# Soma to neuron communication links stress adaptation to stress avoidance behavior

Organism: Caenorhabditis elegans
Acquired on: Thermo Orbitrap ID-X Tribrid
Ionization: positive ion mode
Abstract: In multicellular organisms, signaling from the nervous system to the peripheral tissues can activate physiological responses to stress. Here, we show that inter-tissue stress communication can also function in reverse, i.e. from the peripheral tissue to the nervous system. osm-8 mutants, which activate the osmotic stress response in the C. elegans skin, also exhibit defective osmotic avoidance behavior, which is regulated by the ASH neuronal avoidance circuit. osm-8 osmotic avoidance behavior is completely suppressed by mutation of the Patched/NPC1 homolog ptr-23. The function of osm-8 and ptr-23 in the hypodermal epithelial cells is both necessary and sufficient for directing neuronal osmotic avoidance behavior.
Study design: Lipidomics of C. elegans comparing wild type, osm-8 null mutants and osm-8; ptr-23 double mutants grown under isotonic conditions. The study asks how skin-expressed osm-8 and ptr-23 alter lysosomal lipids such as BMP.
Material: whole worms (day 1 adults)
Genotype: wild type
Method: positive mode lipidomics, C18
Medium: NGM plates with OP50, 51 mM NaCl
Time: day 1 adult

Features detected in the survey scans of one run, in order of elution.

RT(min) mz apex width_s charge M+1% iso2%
19.24 763.6553 3.3e5 9 - - -
19.24 930.7755 1.7e5 33 - - -
19.26 967.7567 5.5e5 8 1 38 -
19.26 956.7657 2.3e5 9 - - -
19.26 943.6785 2.2e5 8 - - -
19.26 979.7505 1.7e5 8 - - -
19.26 814.6909 1.6e5 17 - - -
19.29 776.6763 7.0e5 9 - - -
19.29 906.7748 2.6e5 24 1 67 -
19.31 748.6444 1.7e6 11 1 55 -
19.31 738.6610 9.3e5 8 1 51 -
19.31 780.7073 3.2e5 11 1 61 -
19.31 753.5998 1.8e5 8 - - -
19.34 755.6655 1.1e6 6 1 47 -
19.34 719.5945 1.0e6 6 1 52 -
19.34 798.7330 7.2e5 6 - - -
19.34 698.6309 3.7e5 6 - - -
19.34 684.6134 2.7e5 6 - - -
19.34 676.6235 2.7e5 6 - - -
19.34 920.7902 2.6e5 30 1 62 -
19.34 715.5852 2.3e5 8 - - -
19.34 813.6792 1.8e5 9 - - -
19.36 824.6758 7.7e5 8 1 66 -
19.36 992.7696 7.4e5 6 1 74 -
19.36 862.7486 5.1e5 15 1 73 -
19.36 940.7961 3.1e5 12 - - -
19.36 677.6633 2.8e5 5 - - -
19.36 852.7065 2.5e5 11 - - -
19.39 890.7803 1.8e6 9 1 61 -
19.39 926.7233 6.6e5 8 1 65 -
19.39 928.7961 6.1e5 14 1 66 -
19.39 1008.7989 6.1e5 6 1 59 -
19.39 956.8278 2.7e5 8 - - -
19.39 938.7797 2.0e5 61 1 72 -
19.41 700.6598 5.1e5 6 1 41 -
19.41 928.7370 4.4e5 6 - - -
19.41 848.7326 3.3e5 11 1 51 -
19.41 775.6635 3.3e5 24 - - -
19.41 982.7827 2.9e5 12 1 82 -
19.41 770.7383 2.2e5 9 - - -
19.41 728.6905 1.9e5 9 - - -
19.41 895.7353 1.5e5 14 - - -
19.44 662.6445 1.3e6 8 1 46 -
19.44 896.7482 1.2e6 6 - - -
19.44 868.7171 9.5e5 8 - - -
19.44 869.7209 8.9e5 6 1 26 -
19.44 732.7224 7.6e5 6 1 45 -
19.44 690.6759 5.9e5 8 1 46 -
19.44 786.6604 5.3e5 24 1 63 -
19.44 855.7063 3.8e5 6 - - -
19.44 746.7382 3.5e5 6 - - -
19.44 898.7534 3.3e5 9 1 50 -
19.44 645.6177 2.4e5 6 - - -
19.44 372.2742 2.1e5 78 - - -
19.44 867.7040 2.0e5 8 - - -
19.44 372.2380 1.9e5 30 - - -
19.44 703.6711 1.8e5 6 - - -
19.44 263.2691 1.6e5 41 - - -
19.46 652.6599 1.0e6 6 1 49 -
19.46 850.6913 7.4e5 14 1 48 -
19.46 664.6240 3.7e5 8 1 56 -
19.46 490.3372 3.1e5 93 - - -
19.46 692.6549 2.1e5 6 - - -
19.46 504.3165 1.7e5 224 - - -
19.46 839.7509 1.6e5 9 - - -
19.49 1032.7985 8.4e5 6 1 86 -
19.49 915.7833 3.7e5 44 - - -
19.49 376.2692 2.3e5 222 - - -
19.52 696.6863 2.6e5 12 - - -
19.52 934.8040 1.8e5 12 - - -
19.54 664.6601 1.3e6 6 1 47 -
19.54 751.7645 2.9e5 6 - - -
19.54 932.7903 2.7e5 15 1 55 -
19.54 844.6780 2.6e5 8 - - -
19.54 970.8427 2.3e5 21 - - -
19.54 952.7385 2.2e5 9 - - -
19.57 748.6443 1.3e6 6 1 56 -
19.57 813.6796 6.8e5 8 - - -
19.57 774.6602 6.7e5 26 - - -
19.57 279.1590 6.4e5 280 - - -
19.57 698.6289 4.8e5 5 1 39 -
19.57 702.6392 2.0e5 8 - - -
19.57 822.7178 1.7e5 14 - - -
19.57 909.7506 1.6e5 8 1 84 -
19.57 609.5813 1.5e5 11 - - -
19.59 904.7957 1.7e6 15 1 70 -
19.59 806.7228 9.2e5 8 1 57 -
19.59 878.7803 8.6e5 11 - - -
19.59 839.6947 8.3e5 11 - - -
19.59 650.6443 8.0e5 6 1 50 -
19.59 678.6758 5.8e5 14 - - -
19.59 741.5999 5.3e5 9 1 64 -
19.59 850.7488 3.5e5 12 1 61 -
19.59 893.6621 2.4e5 6 - - -
19.59 955.7505 1.5e5 9 - - -
19.62 718.6705 1.5e6 6 1 50 -
19.62 752.6766 1.3e6 8 1 50 13
19.62 760.7174 1.0e6 6 1 52 -
19.62 726.6757 1.0e6 5 - - -
19.62 888.7645 9.6e5 11 1 56 -
19.62 794.7228 5.9e5 9 1 54 -
19.62 720.7225 5.4e5 6 - - -
19.62 731.6653 4.6e5 6 - - -
19.62 774.7328 3.8e5 6 - - -
19.62 729.6001 3.3e5 8 - - -
19.62 852.7643 2.6e5 9 - - -
19.62 919.6780 1.9e5 8 - - -
19.64 684.6132 2.2e5 8 - - -
19.67 800.6758 1.6e6 12 1 52 -
19.67 996.7984 7.6e5 11 1 61 22
19.67 900.7648 4.8e5 35 1 80 -
19.67 946.8064 2.3e5 12 - - -
19.67 1083.9041 1.9e5 8 - - -
19.67 971.8453 1.8e5 32 - - -
19.69 717.6864 1.3e6 6 1 50 -
19.69 659.6336 1.3e6 6 1 53 -
19.69 681.6153 7.9e5 6 - - -
19.69 858.6942 5.5e5 8 - - -
19.69 732.7227 5.4e5 6 - - -
19.69 945.6940 5.1e5 9 - - -
19.69 926.7801 3.8e5 18 1 76 -
19.69 981.7651 3.1e5 6 - - -
19.69 959.8450 2.8e5 55 - - -
19.69 626.6080 1.7e5 11 - - -
19.69 1024.8288 1.7e5 8 - - -
19.72 679.6798 2.6e5 14 - - -
19.72 787.7365 2.0e5 9 - - -
19.74 790.6921 1.5e6 6 - - -
19.74 827.6949 1.2e6 11 - - -
19.74 876.7644 8.7e5 38 1 65 -
19.74 893.7992 8.2e5 11 - - -
19.74 832.7386 5.5e5 6 1 60 -
19.74 767.6155 3.7e5 6 - - -
19.74 652.6238 2.9e5 9 1 37 -
19.74 970.8176 2.2e5 9 - - -
19.74 935.8096 1.6e5 29 - - -
19.77 864.7070 1.8e6 15 1 62 -
19.77 907.6777 7.5e5 8 1 65 -
19.77 866.7803 5.4e5 8 1 61 -
19.77 972.7993 4.3e5 8 - - -
19.77 460.3630 3.9e5 72 - - -
19.77 972.8580 3.3e5 30 1 78 -
19.77 1022.8143 2.2e5 17 1 81 -
19.77 987.8186 1.6e5 12 - - -
19.79 838.6912 1.7e6 6 1 62 -
19.79 739.6637 1.5e6 6 - - -
19.79 1010.8138 1.2e6 6 1 71 -
19.79 716.6548 1.1e6 12 1 51 -
19.79 766.6919 1.0e6 6 1 56 -
19.79 666.6757 9.6e5 6 1 51 -
19.79 1016.8035 8.0e5 6 1 67 -
19.79 994.7852 7.0e5 6 1 67 -
19.79 712.6447 6.1e5 8 1 41 -
19.79 942.8112 5.4e5 17 1 81 -
19.79 744.6863 5.3e5 9 1 46 -
19.79 730.7068 4.3e5 6 - - -
19.79 703.6790 4.1e5 12 - - -
19.79 1097.9191 3.4e5 8 1 70 -
19.79 809.7421 3.2e5 8 - - -
19.79 786.7689 2.1e5 6 1 49 -
19.79 1111.9345 2.1e5 8 1 59 -
19.79 955.8137 2.0e5 37 - - -
19.79 274.2740 1.9e5 253 - - -
19.79 800.7487 1.8e5 8 - - -
19.79 952.7957 1.7e5 56 1 74 -
19.82 706.6706 1.3e6 6 1 54 -
19.82 748.7173 9.8e5 8 1 55 -
19.82 984.7986 6.4e5 8 1 52 -
19.82 879.7834 5.2e5 11 - - -
19.82 762.7326 4.9e5 8 1 54 -
19.82 661.6128 4.4e5 8 - - -
19.82 720.7227 4.1e5 5 - - -
19.82 772.7536 3.7e5 6 1 49 -
19.82 786.7332 3.4e5 9 - - -
19.82 719.6653 3.1e5 8 - - -
19.82 683.5945 2.5e5 6 - - -
19.82 924.7647 2.0e5 71 1 52 -
19.82 1085.9186 1.7e5 21 - - -
19.84 914.7803 6.0e5 41 - - -
19.84 940.7958 3.3e5 26 1 67 -
19.84 895.6777 1.7e5 12 - - -
19.87 820.7385 1.5e6 9 1 50 -
19.87 755.6152 6.7e5 8 1 55 -
19.87 819.6469 1.7e5 14 - - -
19.87 920.7566 1.6e5 9 - - -
19.90 917.7988 7.6e5 23 - - -
19.90 781.6312 5.3e5 8 - - -
19.90 880.7952 4.9e5 9 1 69 -
19.90 956.8275 4.8e5 11 1 84 -
19.90 921.6933 3.2e5 9 1 66 -
19.90 984.8578 2.6e5 14 1 63 -
19.92 890.7802 1.2e6 27 1 61 -
19.92 946.8424 7.1e5 18 - - -
19.92 704.6547 2.8e5 12 - - -
19.92 836.7326 2.4e5 9 - - -
19.92 857.6624 2.3e5 8 - - -
19.95 892.7958 1.3e6 20 - - -
19.95 726.6609 6.5e5 8 1 51 -
19.95 624.6282 3.4e5 11 - - -
19.95 908.7596 3.3e5 11 - - -
19.95 402.2847 3.2e5 88 - - -
19.95 1019.8228 2.2e5 14 - - -
19.95 1099.9337 1.6e5 14 - - -
19.97 742.6704 1.9e6 6 1 56 -
19.97 736.7173 1.5e6 6 1 51 -
19.97 998.8149 1.3e6 8 1 64 -
19.97 954.7541 1.2e6 8 1 64 -
19.97 933.6934 1.0e6 6 1 61 -
19.97 649.6127 8.0e5 6 - - -
19.97 812.7486 6.4e5 6 - - -
19.97 866.7793 6.1e5 8 - - -
19.97 640.6237 4.8e5 6 - - -
19.97 710.7016 3.9e5 12 - - -
19.97 446.3110 3.8e5 180 - - -
19.97 883.6777 3.0e5 9 1 66 -
19.97 873.7730 2.3e5 17 - - -
19.97 949.8022 2.2e5 6 - - -
19.97 743.6157 1.9e5 15 - - -
20.00 834.7541 1.5e6 11 1 62 -
20.00 769.6312 5.6e5 8 - - -
20.00 705.6862 5.3e5 9 1 38 -
20.00 794.7137 4.5e5 9 - - -
20.00 807.6470 1.6e5 12 - - -
20.00 688.5201 1.6e5 74 - - -
20.02 647.6333 1.6e6 9 1 39 -
20.02 690.6754 1.2e6 8 1 40 -
20.02 748.7180 7.4e5 5 1 57 -
20.02 464.3732 4.4e5 120 - - -
20.02 761.7565 2.3e5 8 - - -
20.02 718.7061 1.8e5 14 - - -
20.05 932.8270 1.8e6 12 1 62 -
20.05 960.8583 6.0e5 20 1 52 -
20.05 680.6912 3.4e5 9 - - -
20.05 845.6617 2.3e5 9 - - -
20.05 746.5625 1.6e5 62 - - -
20.07 916.7956 1.2e6 23 - - -
20.07 1012.8315 8.8e5 6 1 65 -
20.07 947.7094 8.0e5 6 1 66 -
20.07 944.8269 7.3e5 26 1 58 -
20.07 983.7814 7.2e5 6 - - -
20.07 986.8732 3.3e5 29 1 70 -
20.07 896.7573 3.3e5 12 - - -
20.07 871.6777 2.4e5 12 - - -
20.07 909.8284 1.5e5 17 - - -
20.10 968.7698 1.9e6 12 1 77 -
20.10 846.7539 1.2e6 8 1 61 -
20.10 1024.8296 5.0e5 8 1 68 -
20.10 975.8197 3.6e5 11 - - -
20.10 986.8154 3.3e5 12 - - -
20.10 996.8006 2.7e5 9 - - -
20.10 464.3216 2.6e5 79 - - -
20.10 474.3422 2.5e5 46 - - -
20.10 897.6932 2.3e5 14 1 75 -
20.12 666.6393 9.0e5 6 1 51 -
20.12 788.7486 8.2e5 6 1 69 -
20.12 726.6602 7.1e5 6 - - -
20.12 823.7577 5.6e5 8 - - -
20.12 802.7644 4.8e5 6 - - -
20.12 909.6934 4.6e5 9 1 62 -
20.12 746.7020 4.5e5 9 1 64 -
20.15 920.8261 1.5e6 15 1 58 23
20.15 654.6392 1.1e6 6 - - -
20.15 724.7176 7.8e5 6 - - -
20.15 637.6126 6.8e5 8 - - -
20.15 1095.9397 3.3e5 8 1 70 -
20.15 954.8114 3.2e5 9 - - -
20.15 833.6625 2.1e5 11 - - -
20.15 280.1623 1.6e5 82 - - -
20.15 414.2847 1.6e5 114 - - -
20.15 274.1647 1.5e5 11 - - -
20.15 410.2746 1.5e5 199 - - -
20.17 930.8108 1.1e6 11 1 71 -
20.17 994.8189 7.5e5 6 1 60 -
20.17 894.8110 6.5e5 8 1 76 -
20.17 988.8320 6.1e5 14 1 80 -
20.17 722.7386 5.2e5 5 - - -
20.17 948.8571 5.0e5 15 1 56 -
20.17 899.7890 3.7e5 9 - - -
20.17 859.6777 3.0e5 14 1 61 -
20.17 858.7422 2.7e5 9 - - -
20.20 788.7849 1.3e6 6 1 72 -
20.20 732.7228 1.0e6 6 1 46 -
20.20 795.6467 5.6e5 8 1 61 -
20.20 922.7710 3.7e5 12 - - -
20.20 884.7589 3.7e5 11 - - -
20.20 958.8428 3.6e5 23 - - -
20.20 730.7073 3.1e5 6 1 43 -
20.20 460.3266 2.8e5 92 - - -
20.20 1000.8882 2.3e5 28 1 77 -
20.20 420.2953 1.9e5 70 - - -
20.23 950.8167 1.6e6 12 1 67 -
20.23 910.7760 1.1e6 11 - - -
20.23 820.7288 7.5e5 6 - - -
20.23 1012.8299 5.8e5 8 - - -
20.23 885.6931 5.7e5 11 1 76 -
20.23 935.7092 3.8e5 8 1 67 -
20.23 974.8736 3.7e5 21 1 69 -
20.23 1020.8343 3.1e5 8 - - -
20.23 923.7086 3.1e5 9 1 66 -
20.23 744.6862 2.7e5 12 - - -
20.23 518.3322 2.1e5 40 - - -
20.23 433.2987 1.5e5 38 - - -
20.25 972.8006 1.8e6 9 1 63 -
20.25 886.7800 8.8e5 26 1 64 -
20.25 996.8340 7.9e5 6 - - -
20.25 1014.8479 7.8e5 8 1 72 -
20.25 1000.8311 5.5e5 14 1 66 -
20.25 982.8169 3.4e5 8 - - -
20.25 751.5613 3.4e5 88 1 41 -
20.25 821.6624 2.2e5 11 1 70 -
20.28 908.8228 5.3e5 8 1 50 -
20.28 947.8453 5.1e5 14 - - -
20.28 685.6098 4.5e5 9 - - -
20.28 776.7496 3.6e5 9 1 73 -
20.28 734.7017 2.9e5 14 - - -
20.28 880.7944 2.8e5 9 - - -
20.28 688.5200 1.7e5 26 - - -
20.28 564.3740 1.7e5 79 - - -
20.28 488.3577 1.6e5 8 - - -
20.30 970.7855 1.3e6 9 - - -
20.30 913.8045 9.5e5 9 - - -
20.30 872.7601 7.5e5 8 - - -
20.30 736.7179 7.3e5 11 - - -
20.30 722.6845 6.3e5 6 - - -
20.30 809.6623 5.5e5 8 1 57 -
20.30 736.7538 5.4e5 12 - - -
20.30 288.2532 5.4e5 180 - - -
20.30 666.6760 5.0e5 5 - - -
20.30 783.6466 4.6e5 8 1 68 -
20.30 847.6778 3.7e5 11 1 72 -
20.30 706.7061 3.5e5 8 - - -
20.30 444.2953 2.6e5 93 - - -
20.30 1008.8351 2.0e5 15 - - -
20.30 356.2430 1.7e5 23 - - -
20.30 562.3582 1.6e5 59 - - -
20.33 479.3922 1.3e6 79 1 17 -
20.33 432.2954 4.2e5 239 - - -
20.33 418.2797 3.5e5 140 - - -
20.33 434.3109 3.0e5 63 - - -
20.33 988.8881 2.9e5 23 1 75 -
20.33 520.3477 2.3e5 70 - - -
20.33 430.3161 2.2e5 175 - - -
20.33 927.7844 2.2e5 11 - - -
20.33 390.2848 2.1e5 81 - - -
20.33 465.3766 2.0e5 26 - - -
20.33 448.3265 1.8e5 58 - - -
20.33 458.3110 1.8e5 63 - - -
20.33 404.3004 1.6e5 44 - - -
20.35 984.8007 1.5e6 6 1 68 -
20.35 901.8043 1.4e6 17 - - -
20.35 911.7082 5.3e5 8 - - -
20.35 824.7684 5.1e5 8 1 64 -
20.35 983.7886 3.8e5 9 - - -
20.35 406.2796 3.6e5 49 - - -
20.35 835.6775 3.3e5 9 1 56 -
20.35 358.2586 2.1e5 69 - - -
20.38 934.8408 1.1e6 8 1 53 19
20.38 1469.3421 7.0e5 9 - - -
20.38 962.8721 4.2e5 14 1 65 -
20.38 1010.8476 3.4e5 8 1 90 -
20.38 861.6936 2.1e5 14 - - -
20.38 984.8334 2.1e5 6 - - -
20.38 463.3094 2.0e5 15 - - -
20.38 1111.9700 1.9e5 14 - - -
20.38 502.3371 1.8e5 73 - - -
20.38 348.2379 1.7e5 28 - - -
20.40 837.7729 8.2e5 11 - - -
20.40 1097.9550 6.5e5 11 1 69 -
20.40 796.7289 3.8e5 11 - - -
20.40 797.6625 3.5e5 9 - - -
20.40 1443.3256 3.4e5 9 - - -
20.43 720.7215 1.7e6 6 1 53 -
20.43 675.6644 1.5e6 6 1 52 -
20.43 804.7789 1.4e6 9 1 59 -
20.43 961.8021 1.3e6 9 - - -
20.43 748.7175 1.3e6 5 1 58 -
20.43 668.6550 1.2e6 6 - - -
20.43 927.8194 1.1e6 21 - - -
20.43 738.7327 1.0e6 6 - - -
20.43 718.7067 6.5e5 8 - - -
20.43 1083.9394 5.5e5 9 1 83 -
20.43 1002.8475 5.3e5 9 1 66 -
20.43 873.6939 4.8e5 8 1 58 -
20.43 977.8924 1.9e5 20 - - -
20.43 393.2908 1.9e5 187 - - -
20.45 990.8473 1.7e6 11 1 80 -
20.45 1004.8625 1.2e6 6 1 85 -
20.45 746.7017 4.0e5 8 1 52 -
20.45 926.7281 3.1e5 8 - - -
20.45 476.3215 2.6e5 52 - - -
20.45 416.3005 2.3e5 187 - - -
20.45 432.3317 2.3e5 99 - - -
20.45 474.3059 2.0e5 81 - - -
20.45 320.2067 1.8e5 8 - - -
20.48 998.8479 1.2e6 6 - - -
20.48 974.8161 1.1e6 8 1 64 -
20.48 1099.9693 6.1e5 6 1 37 -
20.48 1016.8636 5.9e5 14 1 93 -
20.48 1028.8618 3.8e5 8 1 54 -
20.48 424.3630 2.4e5 43 - - -
